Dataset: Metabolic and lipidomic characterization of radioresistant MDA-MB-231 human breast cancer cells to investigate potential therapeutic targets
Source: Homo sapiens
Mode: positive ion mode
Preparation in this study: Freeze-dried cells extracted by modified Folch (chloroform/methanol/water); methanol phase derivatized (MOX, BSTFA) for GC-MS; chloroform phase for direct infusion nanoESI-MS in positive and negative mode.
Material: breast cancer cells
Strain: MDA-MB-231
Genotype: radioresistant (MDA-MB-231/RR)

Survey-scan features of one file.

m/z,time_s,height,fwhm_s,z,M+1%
828.1,50,2.1e4,6,-,-
537.1,50,1.9e4,6,-,-
1036.2,50,3.5e4,5,-,-
985.4,50,3.3e4,5,-,-
804.8,50,2.7e4,2,-,-
783.3,50,2.4e4,3,-,-
720.9,50,2.3e4,1,-,-
597.0,50,2.1e4,2,-,-
623.6,50,2.0e4,4,-,-
533.2,50,1.9e4,7,-,-
782.8,50,3.2e4,5,-,-
825.4,50,2.9e4,6,-,-
752.3,50,2.4e4,11,-,-
624.8,50,2.6e4,3,-,-
579.5,50,2.5e4,2,-,-
811.6,50,2.1e4,6,-,-
766.3,50,2.0e4,7,1,64
825.6,50,2.0e4,3,-,-
1036.3,51,3.0e4,7,-,-
895.4,51,2.6e4,11,-,-
850.7,51,2.0e4,4,1,75
790.4,51,2.5e4,12,-,-
777.5,51,2.2e4,3,-,-
1169.2,51,1.8e4,3,-,-
781.5,51,1.8e4,2,-,-
782.5,51,3.2e4,10,-,-
703.6,51,2.9e4,4,-,-
815.9,51,2.8e4,8,-,-
607.9,51,2.6e4,4,-,-
837.0,51,2.2e4,3,-,-
790.9,51,2.0e4,9,-,-
810.9,51,1.9e4,3,-,-
747.0,51,1.9e4,1,-,-
719.3,51,2.5e4,7,-,-
748.2,51,2.3e4,3,1,70
780.5,51,2.3e4,5,-,-
834.1,51,2.1e4,12,-,-
770.3,51,2.1e4,3,-,-
1038.5,51,1.8e4,4,-,-
768.4,51,3.1e4,4,1,65
